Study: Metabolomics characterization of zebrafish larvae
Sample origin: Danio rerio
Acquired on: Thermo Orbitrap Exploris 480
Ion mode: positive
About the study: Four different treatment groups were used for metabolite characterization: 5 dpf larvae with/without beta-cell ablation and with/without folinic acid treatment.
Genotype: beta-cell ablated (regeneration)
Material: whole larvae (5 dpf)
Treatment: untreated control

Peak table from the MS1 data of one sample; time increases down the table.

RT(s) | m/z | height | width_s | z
549 | 81.045 | 4.5e5 | 29 | -
549 | 825.780 | 2.9e5 | 6 | -
549 | 695.781 | 2.6e5 | 6 | -
549 | 231.988 | 2.3e5 | 10 | -
549 | 652.745 | 2.1e5 | 8 | -
549 | 796.748 | 1.5e5 | 7 | -
549 | 192.907 | 1.5e5 | 11 | -
549 | 806.806 | 1.5e5 | 10 | -
549 | 811.763 | 1.4e5 | 5 | -
549 | 892.726 | 1.4e5 | 6 | 1
549 | 654.744 | 1.4e5 | 7 | -
549 | 130.904 | 1.3e5 | 30 | -
549 | 586.813 | 1.2e5 | 7 | -
549 | 278.866 | 1.1e5 | 9 | -
549 | 506.783 | 1.1e5 | 6 | -
549 | 670.758 | 1.1e5 | 7 | -
549 | 768.734 | 1.0e5 | 8 | -
549 | 204.084 | 9.6e4 | 14 | -
549 | 736.777 | 9.1e4 | 7 | -
549 | 317.877 | 8.8e4 | 8 | -
549 | 413.856 | 8.8e4 | 7 | -
549 | 687.790 | 8.3e4 | 7 | -
549 | 709.787 | 8.1e4 | 6 | -
549 | 662.792 | 8.0e4 | 7 | -
549 | 745.277 | 7.8e4 | 6 | -
549 | 781.739 | 7.7e4 | 6 | -
550 | 502.815 | 2.6e5 | 4 | -
550 | 404.838 | 1.5e5 | 6 | -
551 | 123.920 | 6.8e5 | 4 | -
551 | 666.760 | 5.5e5 | 3 | 1
551 | 598.794 | 5.5e5 | 8 | 1
551 | 322.874 | 5.5e5 | 5 | -
551 | 470.806 | 4.5e5 | 3 | -
551 | 696.775 | 4.3e5 | 3 | -
551 | 306.861 | 4.2e5 | 8 | -
551 | 302.905 | 3.6e5 | 6 | -
551 | 402.840 | 3.6e5 | 7 | -
551 | 315.879 | 3.5e5 | 6 | -
551 | 79.990 | 3.2e5 | 9 | -
551 | 794.750 | 3.0e5 | 3 | -
551 | 278.943 | 2.9e5 | 6 | -
551 | 206.886 | 2.7e5 | 10 | -
551 | 121.923 | 2.7e5 | 5 | -
551 | 358.814 | 2.7e5 | 11 | -
551 | 615.812 | 2.5e5 | 10 | -
551 | 305.871 | 2.5e5 | 7 | -
551 | 809.765 | 2.4e5 | 6 | -
551 | 568.783 | 2.3e5 | 3 | -
551 | 609.810 | 2.3e5 | 6 | -
551 | 745.769 | 2.2e5 | 6 | -
551 | 714.783 | 2.0e5 | 9 | -
551 | 420.852 | 2.0e5 | 5 | -
551 | 214.850 | 2.0e5 | 10 | -
551 | 596.836 | 2.0e5 | 8 | -
551 | 236.900 | 1.9e5 | 10 | -
551 | 812.760 | 1.9e5 | 7 | -
551 | 631.826 | 1.9e5 | 5 | -
551 | 224.898 | 1.9e5 | 7 | -
551 | 310.829 | 1.9e5 | 12 | -
551 | 698.771 | 1.9e5 | 7 | -
551 | 584.815 | 1.9e5 | 12 | -
551 | 83.224 | 1.8e5 | 5 | -
551 | 864.713 | 1.8e5 | 7 | -
551 | 611.809 | 1.7e5 | 7 | -
551 | 488.836 | 1.7e5 | 8 | -
551 | 392.906 | 1.5e5 | 8 | -
551 | 376.919 | 1.5e5 | 11 | -
551 | 221.897 | 1.5e5 | 6 | -
551 | 689.771 | 1.4e5 | 7 | -
551 | 793.766 | 1.4e5 | 5 | -
551 | 334.919 | 1.4e5 | 8 | -
551 | 334.866 | 1.4e5 | 6 | -
551 | 319.873 | 1.3e5 | 8 | -
551 | 688.774 | 1.3e5 | 11 | -
551 | 850.743 | 1.3e5 | 5 | -
551 | 511.833 | 1.2e5 | 6 | -
551 | 737.763 | 1.2e5 | 6 | -
551 | 743.785 | 1.1e5 | 7 | -
551 | 834.755 | 1.1e5 | 6 | -
551 | 80.534 | 1.0e5 | 8 | -
551 | 786.754 | 9.2e4 | 8 | -
551 | 843.743 | 8.7e4 | 8 | -
551 | 617.809 | 8.2e4 | 5 | -
551 | 611.855 | 8.1e4 | 8 | -
551 | 808.804 | 8.0e4 | 7 | -
551 | 140.936 | 4.2e5 | 4 | -
551 | 334.873 | 2.6e5 | 18 | -
551 | 77.927 | 1.0e5 | 8 | -
552 | 179.093 | 4.4e5 | 5 | -
552 | 111.915 | 1.1e5 | 12 | -
553 | 234.897 | 2.0e5 | 4 | -
553 | 432.853 | 1.3e5 | 11 | -
553 | 125.918 | 1.0e5 | 12 | -
553 | 112.896 | 8.4e4 | 8 | -
553 | 612.849 | 1.2e5 | 9 | -
554 | 111.079 | 1.2e5 | 6 | -
555 | 114.066 | 7.1e5 | 17 | -
555 | 85.076 | 4.2e5 | 3 | -
555 | 167.946 | 1.7e5 | 5 | -
556 | 197.103 | 4.3e5 | 5 | -
556 | 96.928 | 3.7e5 | 10 | -
556 | 196.119 | 3.2e5 | 4 | -
556 | 96.925 | 1.5e5 | 6 | -
557 | 180.966 | 6.2e5 | 15 | -
557 | 512.874 | 3.6e5 | 8 | -
557 | 152.935 | 2.7e5 | 3 | -
557 | 100.063 | 2.6e5 | 7 | -
557 | 278.952 | 2.4e5 | 8 | -
557 | 87.092 | 1.8e5 | 5 | -
557 | 408.806 | 1.7e5 | 6 | -
557 | 192.906 | 1.5e5 | 5 | -
557 | 376.930 | 1.2e5 | 8 | -
557 | 102.055 | 1.1e5 | 4 | -
557 | 103.087 | 9.0e4 | 6 | -
557 | 167.093 | 8.0e4 | 3 | -
558 | 470.806 | 4.9e5 | 5 | -
558 | 250.153 | 3.5e5 | 9 | -
558 | 530.827 | 1.8e5 | 5 | -
558 | 752.721 | 1.1e5 | 3 | -
558 | 446.762 | 9.2e4 | 3 | -
558 | 388.861 | 9.2e4 | 4 | -
558 | 280.950 | 8.8e4 | 8 | -
560 | 330.819 | 1.2e5 | 5 | -
560 | 174.896 | 4.5e5 | 8 | -
560 | 294.929 | 1.5e5 | 8 | -
560 | 498.859 | 1.2e5 | 8 | -
560 | 182.964 | 8.1e4 | 21 | -
560 | 250.808 | 7.9e4 | 6 | -
562 | 120.966 | 5.7e5 | 3 | -
562 | 400.882 | 2.2e5 | 6 | -
562 | 454.833 | 8.0e4 | 7 | -
563 | 302.905 | 7.8e5 | 5 | 1
563 | 274.910 | 4.4e5 | 4 | -
563 | 496.901 | 2.9e5 | 4 | -
563 | 356.855 | 2.2e5 | 5 | -
563 | 482.885 | 1.4e5 | 4 | -
563 | 438.859 | 1.1e5 | 4 | -
563 | 276.908 | 1.1e5 | 4 | -
563 | 594.878 | 9.0e4 | 4 | -
563 | 498.898 | 8.6e4 | 4 | -
563 | 260.894 | 8.3e4 | 4 | -
564 | 340.881 | 2.6e5 | 4 | -
564 | 162.899 | 2.6e5 | 4 | -
564 | 384.908 | 2.4e5 | 4 | -
564 | 196.878 | 2.1e5 | 4 | -
564 | 204.928 | 5.3e5 | 5 | -
564 | 258.936 | 5.2e5 | 4 | -
564 | 324.908 | 4.9e5 | 5 | -
564 | 480.927 | 4.8e5 | 5 | 1
564 | 156.042 | 4.4e5 | 8 | -
564 | 78.956 | 4.2e5 | 4 | -
564 | 212.197 | 3.7e5 | 12 | -
564 | 215.079 | 3.0e5 | 8 | 1
564 | 562.930 | 2.5e5 | 6 | -
564 | 466.911 | 2.0e5 | 3 | -
564 | 164.992 | 1.8e5 | 5 | -
564 | 158.922 | 1.7e5 | 6 | -
564 | 422.885 | 1.6e5 | 3 | -
564 | 104.107 | 1.5e5 | 10 | -
564 | 578.904 | 1.2e5 | 4 | -
564 | 548.913 | 1.1e5 | 6 | -
564 | 504.888 | 1.0e5 | 4 | -
564 | 310.892 | 9.9e4 | 6 | -
564 | 244.920 | 9.1e4 | 3 | -
564 | 282.897 | 8.9e4 | 4 | -
564 | 278.881 | 8.5e4 | 4 | -
564 | 262.969 | 8.3e4 | 5 | -
564 | 272.915 | 8.3e4 | 6 | -
564 | 370.932 | 7.7e4 | 3 | -
565 | 90.977 | 4.6e5 | 4 | -
565 | 368.934 | 3.7e5 | 6 | -
565 | 406.911 | 2.2e5 | 5 | -
565 | 122.964 | 1.5e5 | 4 | -
565 | 106.951 | 1.1e5 | 4 | -
565 | 103.951 | 1.0e5 | 5 | -
565 | 146.926 | 9.2e4 | 6 | -
567 | 179.093 | 3.1e5 | 8 | -
567 | 384.947 | 2.4e5 | 6 | -
567 | 488.914 | 1.6e5 | 5 | -
567 | 390.937 | 7.5e5 | 6 | -
567 | 546.956 | 7.0e5 | 6 | 1
567 | 516.966 | 6.8e5 | 6 | 1
567 | 554.943 | 4.8e5 | 6 | 1
567 | 188.954 | 4.6e5 | 12 | -
567 | 628.959 | 4.2e5 | 3 | 1
567 | 472.940 | 4.2e5 | 10 | 1
567 | 598.969 | 3.9e5 | 6 | 1
567 | 450.937 | 3.6e5 | 5 | -
567 | 247.004 | 3.1e5 | 10 | -
567 | 531.985 | 3.0e5 | 6 | -
567 | 180.904 | 2.9e5 | 8 | -
567 | 680.973 | 2.7e5 | 6 | -
567 | 636.946 | 2.7e5 | 8 | -
567 | 262.982 | 2.6e5 | 13 | -
567 | 532.940 | 2.5e5 | 5 | -
567 | 294.918 | 2.1e5 | 4 | -
567 | 570.917 | 2.0e5 | 4 | -
567 | 256.941 | 2.0e5 | 12 | -
567 | 532.981 | 1.9e5 | 6 | -
567 | 614.944 | 1.7e5 | 4 | -
567 | 262.907 | 1.6e5 | 5 | -
567 | 266.923 | 1.5e5 | 16 | -
567 | 644.933 | 1.5e5 | 5 | -
567 | 383.953 | 1.5e5 | 6 | -
567 | 540.927 | 1.4e5 | 9 | -
567 | 376.921 | 1.4e5 | 5 | -
567 | 726.936 | 1.3e5 | 3 | -
567 | 228.946 | 1.3e5 | 8 | -
567 | 652.919 | 1.3e5 | 6 | -
567 | 458.924 | 1.2e5 | 6 | -
567 | 622.929 | 1.1e5 | 6 | -
567 | 696.948 | 1.1e5 | 5 | -
567 | 704.931 | 1.1e5 | 5 | -
567 | 844.979 | 1.1e5 | 4 | -
567 | 234.179 | 1.1e5 | 6 | -
567 | 338.944 | 1.1e5 | 7 | -
567 | 792.965 | 1.1e5 | 5 | -
567 | 348.926 | 1.0e5 | 3 | -
567 | 502.950 | 9.9e4 | 5 | -
567 | 584.952 | 9.7e4 | 5 | -
567 | 246.996 | 9.5e4 | 17 | -
567 | 695.992 | 9.4e4 | 4 | -
567 | 344.910 | 9.1e4 | 5 | -
567 | 420.947 | 9.0e4 | 10 | -
567 | 251.983 | 8.4e4 | 9 | -
567 | 778.950 | 8.3e4 | 5 | -
567 | 734.923 | 8.0e4 | 5 | -
567 | 375.966 | 8.0e4 | 10 | -
567 | 539.973 | 7.9e4 | 8 | -
567 | 406.968 | 7.8e4 | 7 | -
567 | 786.936 | 7.7e4 | 7 | -
568 | 128.954 | 5.7e5 | 3 | -
568 | 162.998 | 3.8e5 | 5 | -
568 | 184.980 | 1.8e5 | 5 | -
568 | 87.092 | 1.3e5 | 9 | -
569 | 456.966 | 7.7e5 | 9 | 1
569 | 538.969 | 6.6e5 | 8 | -
569 | 81.045 | 4.9e5 | 12 | -
569 | 664.999 | 4.3e5 | 7 | 1
569 | 761.017 | 4.2e5 | 3 | 1
569 | 694.988 | 4.1e5 | 6 | -
569 | 449.982 | 4.0e5 | 6 | -
569 | 278.944 | 2.8e5 | 10 | -
569 | 99.055 | 2.7e5 | 9 | -
569 | 100.063 | 2.6e5 | 21 | -
569 | 843.020 | 2.5e5 | 3 | -
569 | 450.977 | 2.5e5 | 8 | -
569 | 524.953 | 2.4e5 | 9 | -
569 | 747.002 | 2.2e5 | 5 | 1
569 | 776.990 | 2.2e5 | 6 | -
569 | 140.082 | 2.2e5 | 12 | -
569 | 212.972 | 2.0e5 | 10 | -
569 | 710.962 | 1.9e5 | 5 | -
569 | 442.950 | 1.9e5 | 7 | -
569 | 404.973 | 1.8e5 | 10 | -
569 | 784.978 | 1.8e5 | 3 | -
569 | 200.041 | 1.5e5 | 10 | -
569 | 762.976 | 1.4e5 | 8 | -
569 | 120.987 | 1.3e5 | 4 | -
569 | 829.005 | 1.3e5 | 3 | -
569 | 72.068 | 1.2e5 | 5 | -
569 | 858.994 | 1.2e5 | 6 | -
569 | 100.039 | 1.1e5 | 5 | -
569 | 800.952 | 1.1e5 | 6 | -
569 | 99.079 | 9.7e4 | 5 | -
569 | 435.966 | 9.4e4 | 6 | -
569 | 137.082 | 9.2e4 | 4 | -
569 | 96.068 | 9.1e4 | 5 | -
569 | 567.990 | 8.6e4 | 6 | -
569 | 111.079 | 8.3e4 | 5 | -
569 | 77.969 | 8.2e4 | 5 | -
569 | 414.955 | 8.1e4 | 9 | -
569 | 534.976 | 8.1e4 | 8 | -
569 | 583.965 | 8.0e4 | 4 | -
569 | 770.963 | 8.0e4 | 8 | -
570 | 582.995 | 6.3e5 | 8 | 1
570 | 164.930 | 5.8e5 | 10 | -
570 | 620.972 | 3.9e5 | 8 | 1
570 | 240.967 | 3.4e5 | 10 | -
570 | 702.975 | 2.5e5 | 6 | 1
570 | 313.025 | 2.4e5 | 10 | -
570 | 246.933 | 2.2e5 | 10 | -
570 | 344.984 | 1.7e5 | 10 | -
570 | 606.957 | 1.6e5 | 8 | -
570 | 328.936 | 1.5e5 | 9 | -
570 | 329.009 | 1.4e5 | 10 | -
570 | 718.949 | 1.3e5 | 8 | -
570 | 322.970 | 1.2e5 | 10 | -
570 | 526.988 | 1.2e5 | 5 | -
570 | 228.984 | 1.2e5 | 10 | -
570 | 575.977 | 1.2e5 | 5 | -
570 | 568.977 | 1.0e5 | 9 | -
570 | 650.982 | 9.8e4 | 8 | -
570 | 866.982 | 9.5e4 | 5 | -
570 | 477.031 | 8.8e4 | 8 | -
570 | 560.982 | 8.5e4 | 6 | -
571 | 114.066 | 7.4e5 | 8 | -
571 | 87.977 | 1.7e5 | 6 | -
571 | 146.019 | 8.8e4 | 11 | -
571 | 106.997 | 7.9e4 | 10 | -
572 | 496.959 | 9.9e4 | 8 | -
573 | 360.947 | 1.8e5 | 10 | -
573 | 486.976 | 1.5e5 | 9 | -
573 | 688.959 | 1.1e5 | 7 | -
573 | 91.972 | 9.4e4 | 8 | -
573 | 227.991 | 8.4e4 | 10 | -
573 | 149.018 | 3.3e5 | 12 | -
573 | 250.949 | 2.8e5 | 9 | -
573 | 231.022 | 2.0e5 | 10 | -
573 | 142.948 | 2.0e5 | 12 | -
573 | 178.059 | 1.6e5 | 15 | -
573 | 332.952 | 1.6e5 | 8 | -
573 | 180.978 | 9.5e4 | 12 | -
573 | 395.028 | 7.9e4 | 10 | -
575 | 199.105 | 1.2e5 | 6 | -
575 | 215.079 | 2.6e5 | 8 | 1
577 | 255.098 | 2.5e5 | 9 | 1
578 | 114.066 | 7.0e5 | 27 | 1
578 | 81.045 | 4.1e5 | 33 | -
582 | 151.109 | 1.8e5 | 20 | -
582 | 176.875 | 8.2e4 | 16 | -
582 | 94.930 | 1.0e5 | 20 | -
591 | 104.071 | 1.3e5 | 4 | -
591 | 102.055 | 1.1e5 | 4 | -
592 | 85.076 | 4.2e5 | 23 | -
595 | 265.112 | 2.0e5 | 18 | -
598 | 85.076 | 4.6e5 | 6 | -
607 | 74.060 | 1.6e5 | 25 | -
609 | 119.082 | 9.0e4 | 29 | -
611 | 85.076 | 7.0e5 | 32 | -
611 | 128.118 | 8.0e4 | 37 | -
613 | 101.071 | 2.1e5 | 37 | -
614 | 74.060 | 1.8e5 | 22 | -
614 | 75.055 | 7.9e4 | 33 | -
616 | 170.146 | 1.7e5 | 11 | -
617 | 114.066 | 6.5e5 | 36 | -
617 | 103.087 | 2.4e5 | 49 | -
620 | 179.128 | 3.5e5 | 12 | 2
630 | 179.093 | 2.9e5 | 48 | 1
630 | 87.092 | 2.9e5 | 38 | 1
630 | 196.119 | 1.7e5 | 61 | -
633 | 81.045 | 4.3e5 | 24 | -
633 | 111.092 | 7.8e4 | 183 | -
635 | 72.081 | 2.5e5 | 4 | -
635 | 220.647 | 1.1e5 | 5 | 2
635 | 111.055 | 9.8e4 | 93 | -
635 | 170.146 | 7.8e4 | 7 | -
635 | 161.128 | 5.2e5 | 10 | 1
635 | 227.655 | 1.7e5 | 6 | 2
636 | 116.071 | 6.0e5 | 4 | 1
636 | 102.091 | 4.9e5 | 13 | -
636 | 115.087 | 2.2e5 | 11 | 1
636 | 169.095 | 1.6e5 | 9 | -
636 | 268.104 | 1.3e5 | 109 | -
636 | 279.686 | 1.1e5 | 8 | 2
636 | 185.069 | 1.1e5 | 7 | -
636 | 245.081 | 7.8e4 | 13 | -
636 | 100.076 | 7.7e4 | 33 | -
637 | 137.103 | 6.0e5 | 8 | -
637 | 84.081 | 5.6e5 | 5 | 1
637 | 154.124 | 5.5e5 | 11 | -
637 | 399.145 | 3.9e5 | 9 | -
637 | 90.095 | 1.9e5 | 13 | -
637 | 99.092 | 1.8e5 | 14 | -
637 | 191.077 | 1.7e5 | 12 | 1
637 | 108.105 | 1.4e5 | 13 | -
637 | 229.103 | 1.1e5 | 11 | -
637 | 129.102 | 1.0e5 | 11 | -
637 | 154.130 | 8.9e4 | 9 | -
638 | 81.045 | 6.1e5 | 4 | -
638 | 153.120 | 9.9e4 | 8 | -
638 | 190.144 | 7.7e4 | 42 | -
638 | 200.184 | 7.7e4 | 18 | -
639 | 204.134 | 2.6e5 | 54 | -
639 | 508.003 | 1.3e5 | 47 | -
639 | 190.013 | 9.3e4 | 10 | -
639 | 252.144 | 8.4e4 | 42 | -
640 | 104.107 | 1.6e5 | 109 | -
640 | 157.080 | 1.2e5 | 14 | -
640 | 72.081 | 2.8e5 | 7 | -
640 | 175.144 | 2.0e5 | 14 | -
642 | 88.076 | 3.1e5 | 181 | 1
643 | 272.018 | 6.7e5 | 28 | -
643 | 274.013 | 2.8e5 | 26 | -
644 | 74.096 | 2.5e5 | 16 | -
644 | 325.161 | 1.2e5 | 11 | 1
645 | 95.115 | 2.2e5 | 21 | -
646 | 184.124 | 3.1e5 | 11 | -
646 | 176.116 | 2.5e5 | 10 | -
646 | 127.098 | 1.7e5 | 14 | -
646 | 197.101 | 1.6e5 | 11 | -
646 | 292.198 | 1.2e5 | 16 | -
646 | 138.105 | 9.5e4 | 13 | -
646 | 70.065 | 8.9e4 | 17 | -
646 | 184.130 | 8.9e4 | 9 | -
647 | 130.097 | 6.6e5 | 15 | -
647 | 158.092 | 9.6e4 | 11 | -
647 | 114.066 | 5.3e5 | 28 | -
647 | 199.194 | 8.8e4 | 48 | -
648 | 255.098 | 1.1e5 | 107 | -
